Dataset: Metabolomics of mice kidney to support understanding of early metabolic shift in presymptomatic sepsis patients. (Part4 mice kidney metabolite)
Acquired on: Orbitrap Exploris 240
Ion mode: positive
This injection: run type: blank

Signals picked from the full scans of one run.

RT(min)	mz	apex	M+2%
7.91	376.260	2.9e6	-
7.93	202.180	7.4e5	-
7.94	620.292	8.5e5	-
7.96	225.149	1.8e6	-
7.97	83.085	5.5e6	-
7.97	239.162	5.5e6	-
7.97	199.169	5.0e6	-
7.97	81.070	1.3e6	-
7.97	139.148	1.3e6	-
7.97	309.204	1.0e6	-
7.97	177.127	8.2e5	-
7.97	97.101	6.0e5	-
8.00	338.342	9.5e6	-
8.00	225.196	1.5e6	-
8.00	209.154	1.2e6	-
8.00	361.327	7.5e5	-
8.00	228.269	7.3e5	-
8.03	274.274	3.0e7	1
8.03	376.298	6.5e5	-
8.04	360.324	2.9e6	-
8.05	87.080	3.0e7	-
8.06	288.290	9.7e5	-
8.06	227.201	8.1e5	-
8.07	415.212	2.7e7	4
8.07	432.238	1.6e7	4
8.07	302.269	1.5e6	-
8.07	437.194	1.1e6	-
8.07	119.086	1.1e6	-
8.07	446.254	1.0e6	-
8.08	249.206	1.8e6	-
8.08	219.138	1.1e6	-
8.10	230.248	7.3e5	-
8.12	287.269	9.4e6	2
8.12	231.159	3.2e6	-
8.12	171.102	1.9e6	-
8.12	189.112	8.3e5	-
8.12	129.055	7.4e5	-
8.13	87.080	2.8e7	-
8.13	288.290	3.9e6	-
8.13	227.164	2.2e6	-
8.13	209.154	1.7e6	-
8.13	249.146	9.4e5	-
8.15	221.117	1.4e6	-
8.15	277.180	1.1e6	-
8.16	191.143	6.3e6	-
8.16	256.227	2.6e6	-
8.16	278.209	1.3e6	-
8.16	135.080	1.0e6	-
8.16	290.269	1.0e6	-
8.16	310.235	6.8e5	-
8.17	172.170	2.6e6	-
8.21	279.102	1.3e7	2
8.21	101.096	6.3e6	-
8.21	251.070	3.1e6	-
8.21	347.126	1.3e6	-
8.23	87.080	2.6e7	-
8.23	177.055	6.9e5	-
8.24	645.401	1.1e6	-
8.24	239.162	1.1e6	-
8.26	325.144	5.9e6	-
8.26	557.349	1.8e6	-
8.26	601.375	1.6e6	-
8.26	111.117	1.0e6	-
8.26	229.143	9.3e5	-
8.26	304.300	7.7e5	-
8.27	223.064	3.6e6	-
8.27	513.322	1.9e6	-
8.27	535.335	1.8e6	-
8.27	297.083	1.6e6	-
8.27	491.309	1.5e6	-
8.27	209.190	1.1e6	-
8.27	337.075	6.7e5	-
8.27	315.093	6.4e5	-
8.28	288.290	1.7e6	-
8.28	469.296	1.2e6	-
8.28	268.227	6.9e5	-
8.28	744.453	6.2e5	-
8.32	623.388	2.1e6	-
8.32	645.401	1.6e6	-
8.32	667.414	9.4e5	-
8.33	579.362	3.0e6	-
8.33	601.375	2.8e6	-
8.33	249.183	1.5e6	-
8.33	191.179	1.3e6	-
8.33	209.190	1.3e6	-
8.34	535.335	3.7e6	-
8.34	557.348	3.6e6	-
8.34	310.201	7.8e5	-
8.35	87.080	2.6e7	-
8.35	513.322	3.9e6	-
8.35	491.309	3.5e6	-
8.35	469.296	3.0e6	-
8.35	327.078	2.4e6	-
8.35	272.258	1.9e6	-
8.35	294.206	1.2e6	-
8.35	221.117	6.1e5	-
8.37	447.283	2.8e6	-
8.37	788.480	1.8e6	12
8.37	231.159	1.6e6	-
8.37	832.506	1.4e6	-
8.37	425.270	1.4e6	-
8.37	876.532	9.7e5	-
8.37	403.257	6.8e5	-
8.38	700.427	2.3e6	11
8.38	744.453	2.1e6	11
8.38	656.401	2.1e6	-
8.38	175.096	7.5e5	-
8.39	612.375	1.7e6	9
8.39	568.348	1.3e6	-
8.39	524.322	1.0e6	-
8.39	480.296	6.7e5	-
8.40	309.206	1.7e6	-
8.41	87.080	2.6e7	-
8.41	345.275	2.9e6	-
8.41	297.204	6.7e5	-
8.42	189.073	1.3e6	-
8.43	239.164	1.8e6	-
8.44	310.201	8.4e5	-
8.44	205.159	7.2e5	-
8.45	198.185	2.3e6	-
8.46	301.249	6.2e5	-
8.47	324.275	3.0e6	-
8.47	291.196	1.0e6	-
8.47	331.188	8.9e5	-
8.49	365.278	1.5e6	-
8.50	343.296	6.7e6	3
8.50	240.232	7.5e5	-
8.51	280.248	7.3e5	-
8.52	87.080	2.5e7	-
8.52	299.162	3.5e6	-
8.52	161.096	3.2e6	-
8.52	277.180	2.9e6	-
8.52	354.285	1.9e6	-
8.52	203.107	1.7e6	-
8.52	221.117	1.3e6	-
8.52	238.144	6.9e5	-
8.61	235.169	1.2e6	-
8.61	256.300	8.5e5	-
8.63	87.080	2.5e7	-
8.63	302.305	4.4e6	-
8.64	485.811	1.6e6	-
8.64	503.822	8.5e5	-
8.66	73.065	6.9e6	-
8.66	245.175	6.4e6	-
8.66	115.039	4.6e6	-
8.66	171.102	3.0e6	-
8.66	267.157	8.1e5	-
8.66	189.112	7.4e5	-
8.66	129.055	6.4e5	-
8.70	315.264	7.7e5	-
8.76	249.185	3.4e6	-
8.77	101.096	5.2e6	-
8.79	444.362	1.3e6	-
8.79	451.276	1.2e6	-
8.80	430.346	3.8e8	5
8.80	842.659	1.8e8	17
8.80	825.633	4.7e7	16
8.80	377.299	4.1e7	4
8.80	847.615	2.8e7	15
8.80	435.302	1.3e7	6
8.80	359.288	1.1e7	4
8.80	93.630	7.8e6	-
8.80	72.081	5.9e6	-
8.80	93.741	4.1e6	-
8.80	429.341	3.1e6	-
8.80	879.551	2.0e6	33
8.80	863.587	1.9e6	-
8.80	91.738	1.8e6	-
8.80	467.240	1.8e6	-
8.80	540.269	1.8e6	-
8.80	93.628	1.3e6	-
8.80	824.626	1.1e6	-
8.80	91.849	1.1e6	-
8.80	213.149	1.1e6	-
8.80	94.180	9.5e5	-
8.80	413.320	9.3e5	-
8.80	412.336	8.1e5	-
8.80	868.656	7.4e5	-
8.80	457.358	6.2e5	-
8.81	395.310	9.7e6	5
8.81	358.282	8.2e6	-
8.81	202.078	3.3e6	-
8.81	841.654	3.0e6	-
8.81	376.293	2.0e6	-
8.81	315.301	1.4e6	-
8.81	203.086	1.1e6	-
8.81	657.427	1.1e6	-
8.81	316.321	6.5e5	-
8.81	513.245	6.3e5	-
8.82	87.080	3.1e7	-
8.82	503.290	6.0e5	-
8.83	331.248	1.2e7	3
8.83	783.553	2.0e6	-
8.83	257.211	1.2e6	-
8.83	349.259	7.7e5	-
8.85	371.241	1.5e7	2
8.85	313.143	7.6e6	-
8.85	91.054	3.6e6	-
8.85	310.311	1.4e6	-
8.85	366.285	8.3e5	-
8.86	205.086	5.1e6	-
8.86	335.125	1.2e6	-
8.87	149.023	7.7e6	-
8.87	163.039	1.7e6	-
8.88	279.159	6.4e6	-
8.88	244.227	6.1e6	-
8.88	266.209	1.3e6	-
8.92	259.190	5.0e6	-
8.92	361.222	1.8e6	-
8.92	383.204	8.7e5	-
8.92	129.055	6.7e5	-
8.93	200.201	1.2e7	-
8.93	389.112	1.9e6	18
8.93	297.083	1.8e6	-
8.93	222.183	1.2e6	-
8.93	223.064	8.2e5	-
8.97	149.023	1.6e7	-
8.97	279.159	1.4e7	-
8.97	205.086	1.4e7	-
8.97	163.039	4.3e6	-
8.97	301.141	3.6e6	-
8.99	87.080	2.5e7	-
9.00	185.117	2.1e6	-
9.01	399.235	6.7e5	-
9.03	271.227	1.5e6	-
9.03	285.242	7.6e5	-
9.04	297.204	3.1e6	-
9.04	275.258	7.0e5	-
9.04	292.285	6.9e5	-
9.05	191.086	2.8e6	-
9.05	233.190	1.7e6	-
9.05	275.222	7.3e5	-
9.07	366.285	1.0e7	3
9.07	257.211	3.9e6	-
9.07	258.243	1.1e6	-
9.08	371.240	6.7e7	3
9.08	331.248	3.8e7	3
9.08	87.080	2.8e7	-
9.08	349.258	1.3e7	3
9.08	73.065	7.4e6	-
9.08	380.301	2.0e6	-
9.08	719.492	7.3e5	-
9.08	397.237	6.2e5	-
9.09	387.214	4.3e6	6
9.11	321.167	7.0e5	-
9.12	200.201	1.3e6	-
9.13	363.320	6.9e5	-
9.14	416.368	2.8e6	-
9.16	440.268	2.4e6	-
9.16	423.242	6.0e5	-
9.17	336.311	2.3e6	-
9.17	443.205	2.2e6	-
9.17	421.223	1.2e6	-
9.17	416.268	1.1e6	-
9.17	319.284	9.2e5	-
9.17	459.179	8.9e5	-
9.17	247.227	7.3e5	-
9.21	291.253	1.2e6	-
9.21	709.185	1.2e6	-
9.21	682.291	6.2e5	-
9.22	746.668	1.7e6	-
9.22	273.185	1.4e6	-
9.22	787.871	1.3e6	-
9.22	834.275	1.1e6	-
9.22	834.098	7.5e5	-
9.22	887.542	6.1e5	-
9.22	352.306	6.1e5	-
9.23	709.335	1.1e6	-
9.23	300.290	8.2e5	-
9.23	788.317	7.6e5	-
9.23	675.558	7.2e5	-
9.23	834.040	6.1e5	-
9.24	746.353	1.2e6	-
9.24	834.451	8.8e5	-
9.24	746.826	8.5e5	-
9.24	945.510	7.9e5	-
9.24	886.230	7.4e5	-
9.24	787.761	7.1e5	-
9.24	886.416	7.1e5	-
9.24	886.542	6.5e5	-
9.24	790.483	6.4e5	-
9.24	675.700	6.3e5	-
9.25	101.096	5.6e6	-
9.25	399.235	4.1e6	-
9.25	746.457	2.2e6	-
9.25	834.334	1.6e6	-
9.25	834.157	1.4e6	-
9.25	394.280	1.4e6	-
9.25	709.385	1.3e6	-
9.25	709.436	1.1e6	-
9.25	788.262	9.9e5	-
9.25	746.405	9.7e5	-
9.25	709.235	9.7e5	-
9.25	886.479	8.5e5	-
9.25	789.203	8.4e5	-
9.25	886.290	8.1e5	-
9.25	945.443	7.7e5	-
9.25	746.878	7.0e5	-
9.26	297.204	4.4e7	2
9.26	87.080	2.9e7	-
9.26	257.211	2.6e7	1
9.26	275.222	1.9e7	2
9.26	460.294	3.5e6	-
9.26	380.337	3.3e6	-
9.26	571.418	2.8e6	-
9.26	787.983	2.4e6	-
9.26	313.178	2.3e6	-
9.26	746.510	2.3e6	-
9.26	183.174	2.2e6	-
9.26	359.243	2.0e6	-
9.26	746.616	1.4e6	-
9.26	292.248	1.3e6	-
9.26	465.249	1.2e6	-
9.26	487.231	1.1e6	-
9.26	834.392	1.1e6	-
9.26	788.205	1.0e6	-
9.26	363.311	7.8e5	-
9.27	787.926	1.8e6	-
9.27	709.285	1.6e6	-
9.27	788.038	1.6e6	-
9.27	746.720	1.4e6	-
9.27	834.216	1.3e6	-
9.27	746.773	9.0e5	-
9.27	945.309	8.8e5	-
9.27	886.353	8.2e5	-
9.27	886.166	8.1e5	-
9.27	835.510	6.4e5	-
9.27	746.299	6.3e5	-
9.27	675.510	6.2e5	-
9.28	251.201	3.7e6	-
9.28	746.563	1.6e6	-
9.28	787.816	1.2e6	-
9.28	191.179	9.7e5	-
9.28	709.485	9.3e5	-
9.28	709.136	8.3e5	-
9.28	675.605	7.8e5	-
9.28	945.242	7.2e5	-
9.30	268.227	1.0e6	-
9.30	710.434	7.0e5	-
9.32	373.306	6.4e5	-
9.34	424.364	4.2e6	-
9.34	504.320	3.4e6	-
9.40	87.080	2.7e7	-
9.40	468.390	4.8e6	5
9.40	548.347	1.8e6	8
9.42	427.267	2.9e6	-
9.42	422.311	1.7e6	-
9.42	405.285	6.8e5	-
9.43	359.316	2.1e6	-
9.44	381.298	3.9e6	3
9.44	341.305	7.0e5	-
9.46	371.327	2.3e6	-
9.46	376.342	7.2e5	-
9.47	512.416	3.2e6	6
9.47	592.373	1.6e6	-
9.47	675.419	6.8e5	-
9.48	653.406	9.1e5	-
9.49	631.393	1.1e6	-
9.50	609.380	1.6e6	-
9.52	587.367	1.7e6	-
9.52	556.442	1.6e6	-
9.52	636.399	1.3e6	-
9.52	258.243	9.5e5	-
9.54	565.354	2.0e6	-
9.55	247.227	3.0e6	-
9.55	403.233	2.3e6	-
9.55	543.341	2.1e6	-
9.55	425.215	1.1e6	-
9.55	107.070	1.0e6	-
9.55	329.160	9.7e5	-
9.56	87.080	2.9e7	-
9.57	521.327	2.2e6	-
9.57	680.425	1.0e6	10
9.57	600.468	6.9e5	-
9.58	499.314	2.0e6	-
9.58	291.253	1.3e6	-
9.58	396.332	6.5e5	-
9.59	284.331	6.5e5	-
9.60	477.301	1.5e6	-
9.61	325.199	2.2e6	-
9.61	285.206	1.5e6	-
9.61	455.288	1.0e6	-
9.61	892.543	8.0e5	17
9.61	330.337	6.3e5	-
9.62	87.080	2.7e7	-
9.62	848.516	9.7e5	20
9.64	804.490	1.4e6	15
9.66	427.267	2.6e6	-
9.66	422.311	1.3e6	-
9.66	405.285	1.1e6	-
9.66	485.812	1.0e6	-
9.67	760.464	1.4e6	14
9.68	287.222	1.9e7	2
9.68	245.175	5.8e6	-
9.68	309.204	2.0e6	-
9.68	217.143	1.6e6	-
9.68	203.128	1.4e6	-
9.68	185.117	1.0e6	-
9.68	231.159	7.7e5	-
9.69	716.437	1.4e6	12
